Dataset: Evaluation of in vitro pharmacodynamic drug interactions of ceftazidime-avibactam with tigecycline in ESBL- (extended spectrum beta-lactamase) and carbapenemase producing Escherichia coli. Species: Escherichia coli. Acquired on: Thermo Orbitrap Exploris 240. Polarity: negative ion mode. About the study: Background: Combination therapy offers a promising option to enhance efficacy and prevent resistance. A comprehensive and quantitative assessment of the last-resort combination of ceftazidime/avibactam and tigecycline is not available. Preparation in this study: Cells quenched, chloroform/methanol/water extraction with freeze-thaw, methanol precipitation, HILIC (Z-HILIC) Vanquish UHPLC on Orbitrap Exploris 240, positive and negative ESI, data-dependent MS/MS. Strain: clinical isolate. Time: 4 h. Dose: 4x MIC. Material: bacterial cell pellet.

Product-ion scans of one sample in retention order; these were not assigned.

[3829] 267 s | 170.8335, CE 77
73.0124 (74), 85.9851 (63), 154.0689 (71), 156.8411 (65), 170.8348 (100)

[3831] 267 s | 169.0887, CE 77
72.0095 (95), 152.0631 (100), 161.8009 (48), 169.0890 (83)

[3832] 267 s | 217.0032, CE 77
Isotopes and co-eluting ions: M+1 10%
55.9765 (12), 59.0139 (100), 79.9577 (51), 174.9943 (29)

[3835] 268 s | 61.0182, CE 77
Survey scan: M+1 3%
61.0182 (100)

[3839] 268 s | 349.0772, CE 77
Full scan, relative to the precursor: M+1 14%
69.9662 (21), 105.9136 (19), 135.0317 (100), 267.0751 (81), 272.8284 (19)

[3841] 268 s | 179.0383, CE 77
44.6686 (81), 63.3794 (86), 78.0509 (85), 84.5531 (73), 122.2563 (94), 126.2433 (82), 165.2261 (100)

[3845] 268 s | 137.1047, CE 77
90.0960 (1), 93.0458 (1), 94.9811 (1), 100.9288 (1), 137.1048 (100)

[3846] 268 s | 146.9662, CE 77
45.9936 (4), 61.9885 (100), 71.0505 (6)

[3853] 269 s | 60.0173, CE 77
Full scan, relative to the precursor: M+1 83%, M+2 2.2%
60.0173 (100)

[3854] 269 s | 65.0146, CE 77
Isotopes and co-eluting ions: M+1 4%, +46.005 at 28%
51.5273 (3), 65.0146 (100)

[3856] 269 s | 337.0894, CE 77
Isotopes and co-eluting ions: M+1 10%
59.4994 (49), 61.9887 (100), 71.4785 (67), 87.8544 (48), 252.2697 (50)

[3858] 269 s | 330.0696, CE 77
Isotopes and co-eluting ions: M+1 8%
53.0451 (45), 61.9885 (100), 70.9264 (53), 137.1056 (52), 153.0653 (52), 170.0916 (83)

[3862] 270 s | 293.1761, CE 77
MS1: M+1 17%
57.0457 (3), 71.0141 (7), 79.9496 (3), 96.9605 (3), 156.8981 (3), 192.1169 (9), 218.0942 (3), 220.1468 (60), 221.1549 (100), 236.1054 (53), 236.1339 (4), 236.2430 (3)

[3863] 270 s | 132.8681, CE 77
45.1111 (2), 47.5318 (2), 55.3244 (3), 61.1317 (2), 111.8534 (3), 132.8681 (100)

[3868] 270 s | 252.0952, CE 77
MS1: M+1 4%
63.0137 (13), 153.0660 (57), 170.0761 (21), 170.0915 (100)

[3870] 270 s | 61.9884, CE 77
45.9935 (7), 61.9885 (100)

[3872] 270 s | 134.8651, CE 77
86.1144 (2), 99.9261 (3), 134.8656 (100)

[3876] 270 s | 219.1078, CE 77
64.9329 (10), 137.1047 (100), 164.1002 (9), 215.1204 (9)

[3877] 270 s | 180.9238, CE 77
61.0662 (20), 83.0253 (100), 102.0595 (17), 112.9240 (18)

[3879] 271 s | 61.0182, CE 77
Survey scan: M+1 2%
61.0182 (100)

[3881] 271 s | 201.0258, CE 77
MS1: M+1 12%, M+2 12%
59.0140 (100), 78.0353 (6), 157.0367 (7), 201.0268 (8)

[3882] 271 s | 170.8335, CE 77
52.4324 (24), 58.0918 (25), 67.1940 (27), 72.4749 (23), 146.4462 (22), 154.0695 (29), 170.8339 (100)

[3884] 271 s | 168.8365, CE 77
83.0378 (57), 103.0593 (49), 152.0616 (59), 168.8376 (100)

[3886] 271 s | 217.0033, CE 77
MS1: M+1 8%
59.0140 (100), 94.2335 (12), 94.5345 (12), 127.6179 (12), 152.6036 (12), 174.9937 (31), 177.3615 (12)

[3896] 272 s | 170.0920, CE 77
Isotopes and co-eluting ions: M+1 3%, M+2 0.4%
72.0093 (37), 97.0755 (7), 109.0755 (5), 153.0657 (100), 170.0922 (67)

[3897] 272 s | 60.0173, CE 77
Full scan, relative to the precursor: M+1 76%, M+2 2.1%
59.0141 (1), 60.0173 (100)

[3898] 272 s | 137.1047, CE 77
136.8632 (9), 136.8923 (3), 137.1047 (100), 137.1328 (1)

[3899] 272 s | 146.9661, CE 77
45.9936 (3), 61.9885 (100), 71.0506 (5)

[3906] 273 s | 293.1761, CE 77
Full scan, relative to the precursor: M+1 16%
71.0141 (4), 192.1166 (8), 193.1590 (5), 220.1470 (52), 221.1550 (100), 231.0623 (3), 236.1057 (60)

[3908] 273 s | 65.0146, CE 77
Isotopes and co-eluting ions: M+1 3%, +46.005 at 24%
65.0146 (100)

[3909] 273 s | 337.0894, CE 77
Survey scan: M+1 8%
61.9886 (100), 75.0234 (61), 85.4500 (68), 88.5572 (69), 170.5123 (71), 322.5375 (68)

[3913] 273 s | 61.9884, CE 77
45.9935 (6), 61.9885 (100)

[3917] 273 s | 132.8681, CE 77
65.0148 (4), 87.0873 (3), 109.0684 (4), 132.8681 (100)

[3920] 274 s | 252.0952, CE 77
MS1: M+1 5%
72.0091 (28), 105.8774 (15), 153.0660 (58), 170.0920 (100)

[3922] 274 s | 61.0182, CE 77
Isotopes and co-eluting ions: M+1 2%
61.0182 (100)

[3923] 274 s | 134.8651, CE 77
99.9264 (5), 127.9527 (2), 134.8657 (100)

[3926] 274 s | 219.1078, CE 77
104.2690 (8), 104.6730 (8), 134.4113 (9), 137.1046 (100), 157.7375 (10), 169.9741 (9)

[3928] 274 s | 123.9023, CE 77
123.9025 (100), 124.0405 (11)

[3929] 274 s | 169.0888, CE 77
142.0194 (50), 152.0629 (100), 169.0879 (70)

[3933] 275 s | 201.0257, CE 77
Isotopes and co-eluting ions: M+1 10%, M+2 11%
59.0140 (100), 102.1153 (4), 124.9237 (4), 157.0363 (6), 201.0267 (8)

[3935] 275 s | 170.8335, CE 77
40.0173 (22), 43.9171 (20), 80.9674 (19), 154.0694 (39), 170.8346 (100)

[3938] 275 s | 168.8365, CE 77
42.5601 (32), 42.6744 (33), 42.7260 (31), 59.6028 (31), 70.3389 (34), 152.0625 (68), 168.8373 (100)

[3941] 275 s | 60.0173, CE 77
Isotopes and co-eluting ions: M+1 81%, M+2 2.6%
60.0173 (100)

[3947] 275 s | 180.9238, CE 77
43.6045 (16), 62.1450 (22), 66.9046 (17), 68.7365 (18), 83.0250 (100), 111.0947 (18), 140.2542 (17), 178.5142 (19)

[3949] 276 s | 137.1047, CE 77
76.9704 (1), 90.0957 (1), 93.0459 (1), 137.1048 (100)

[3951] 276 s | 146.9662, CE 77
45.9936 (5), 61.9885 (100), 71.0505 (5)

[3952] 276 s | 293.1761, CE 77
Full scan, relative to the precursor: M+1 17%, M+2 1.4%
52.9137 (5), 71.0140 (6), 106.1131 (4), 132.1443 (4), 192.1154 (7), 220.1476 (66), 221.1549 (100), 236.1054 (72), 274.8804 (6)

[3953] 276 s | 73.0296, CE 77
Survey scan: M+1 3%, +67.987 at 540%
40.1315 (6), 73.0297 (100)

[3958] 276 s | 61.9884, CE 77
45.9935 (7), 61.9885 (100)

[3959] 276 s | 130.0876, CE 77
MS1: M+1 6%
91.4129 (3), 130.0876 (100)

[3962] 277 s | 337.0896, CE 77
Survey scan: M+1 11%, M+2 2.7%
61.9886 (100), 68.3859 (58), 89.5355 (48), 169.9701 (50), 291.7854 (46)

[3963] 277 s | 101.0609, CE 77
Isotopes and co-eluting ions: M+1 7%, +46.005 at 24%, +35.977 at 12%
101.0611 (100)

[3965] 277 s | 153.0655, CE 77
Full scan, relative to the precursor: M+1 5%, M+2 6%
103.2353 (79), 111.6166 (100)

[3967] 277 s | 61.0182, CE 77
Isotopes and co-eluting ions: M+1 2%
61.0182 (100)

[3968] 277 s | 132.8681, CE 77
43.5478 (2), 50.8968 (2), 58.3074 (2), 89.8830 (3), 96.5714 (2), 116.7721 (3), 119.7003 (2), 132.8682 (100)

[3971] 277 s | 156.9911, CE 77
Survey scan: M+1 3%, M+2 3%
59.0140 (100)

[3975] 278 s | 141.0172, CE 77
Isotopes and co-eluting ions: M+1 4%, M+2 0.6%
59.0140 (100)

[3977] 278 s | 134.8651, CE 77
92.0260 (2), 102.0688 (3), 134.8656 (100)

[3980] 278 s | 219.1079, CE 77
52.2210 (11), 54.3030 (11), 60.1583 (11), 81.0785 (12), 99.1443 (10), 106.6451 (10), 125.0648 (10), 137.1049 (100), 156.6742 (10)

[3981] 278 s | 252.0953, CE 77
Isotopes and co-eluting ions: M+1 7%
60.1514 (13), 68.5173 (15), 72.0095 (14), 90.1375 (13), 153.0659 (61), 170.0920 (100)

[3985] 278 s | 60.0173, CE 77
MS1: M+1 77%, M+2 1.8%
60.0173 (100)

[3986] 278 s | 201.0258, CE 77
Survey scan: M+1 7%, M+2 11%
45.9306 (3), 59.0139 (100), 157.0359 (8), 201.0269 (7)

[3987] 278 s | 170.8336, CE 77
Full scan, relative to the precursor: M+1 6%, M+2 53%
48.6561 (18), 63.4720 (21), 74.7560 (19), 77.2633 (18), 90.2034 (21), 115.3127 (21), 137.1617 (17), 170.8340 (100)

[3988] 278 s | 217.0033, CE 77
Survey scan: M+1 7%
59.0140 (100), 133.3919 (7), 174.9928 (27), 182.7168 (7), 217.0023 (9)

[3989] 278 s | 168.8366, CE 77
58.0025 (20), 64.3730 (20), 107.3477 (23), 122.4151 (19), 152.0625 (49), 165.6810 (20), 168.8363 (100)

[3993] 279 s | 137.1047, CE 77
90.0960 (1), 93.0462 (1), 94.9810 (1), 137.1048 (100)

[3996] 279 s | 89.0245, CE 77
43.0191 (36), 89.0248 (100)

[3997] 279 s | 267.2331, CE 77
135.0314 (100), 267.2329 (63)

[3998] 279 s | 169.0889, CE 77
48.0743 (49), 145.9631 (59), 152.0625 (100), 169.0900 (92)

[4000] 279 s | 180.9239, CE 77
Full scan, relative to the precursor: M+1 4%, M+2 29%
46.3872 (18), 52.9223 (20), 83.0252 (100), 100.2895 (22), 144.9732 (18)

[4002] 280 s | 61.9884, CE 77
45.9935 (6), 61.9885 (100)

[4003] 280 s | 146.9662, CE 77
45.9936 (4), 61.9885 (100)

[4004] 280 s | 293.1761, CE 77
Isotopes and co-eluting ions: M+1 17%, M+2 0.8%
71.0140 (6), 119.1489 (4), 192.1159 (5), 193.1607 (6), 195.0860 (3), 220.1470 (51), 221.1549 (100), 236.1056 (67), 236.1341 (5)

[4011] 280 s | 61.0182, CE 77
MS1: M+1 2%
61.0182 (100)

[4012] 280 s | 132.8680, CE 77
55.5391 (2), 65.2125 (2), 132.8681 (100)

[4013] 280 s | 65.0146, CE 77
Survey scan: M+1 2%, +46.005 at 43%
65.0146 (100)

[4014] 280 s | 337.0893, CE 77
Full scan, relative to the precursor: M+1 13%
54.5930 (52), 59.9204 (46), 61.9885 (100), 77.1964 (42), 100.6689 (46), 104.4696 (46), 153.2495 (50), 268.0037 (47)

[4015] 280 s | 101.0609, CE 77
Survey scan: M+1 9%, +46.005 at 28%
49.4887 (16), 101.0610 (100)

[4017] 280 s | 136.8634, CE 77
43.9007 (6), 46.0016 (6), 90.0960 (8), 136.8630 (100)

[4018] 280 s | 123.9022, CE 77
41.0147 (14), 82.0411 (13), 123.9023 (100)

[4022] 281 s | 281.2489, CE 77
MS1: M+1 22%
84.7627 (6), 281.2487 (100)

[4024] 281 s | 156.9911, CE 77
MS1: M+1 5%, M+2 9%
59.0139 (100), 112.9229 (17), 144.0014 (11)

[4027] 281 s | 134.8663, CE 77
42.0871 (2), 43.4128 (2), 45.7399 (2), 59.8675 (2), 65.1386 (2), 73.6111 (2), 99.9259 (2), 134.8656 (100)

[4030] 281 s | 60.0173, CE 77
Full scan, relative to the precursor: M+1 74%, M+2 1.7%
60.0173 (100)

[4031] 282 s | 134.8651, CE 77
87.9980 (2), 99.9257 (2), 134.8656 (100)

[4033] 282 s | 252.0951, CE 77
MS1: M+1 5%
62.9263 (11), 153.0652 (64), 160.8367 (10), 170.0918 (100)

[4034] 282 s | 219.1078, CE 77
59.0141 (10), 137.1049 (100), 170.9623 (8), 176.9602 (9)

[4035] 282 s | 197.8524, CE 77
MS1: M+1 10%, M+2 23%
61.9884 (100), 65.4679 (12), 84.6133 (12), 86.2093 (13), 118.5673 (14), 121.5979 (12)

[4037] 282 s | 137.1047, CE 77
72.0884 (1), 90.0954 (1), 137.1048 (100)

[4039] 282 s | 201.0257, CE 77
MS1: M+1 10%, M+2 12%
52.9644 (3), 59.0140 (100), 157.0358 (6), 201.0258 (4)

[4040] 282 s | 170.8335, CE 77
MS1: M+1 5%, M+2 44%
154.0693 (27), 170.8332 (100)
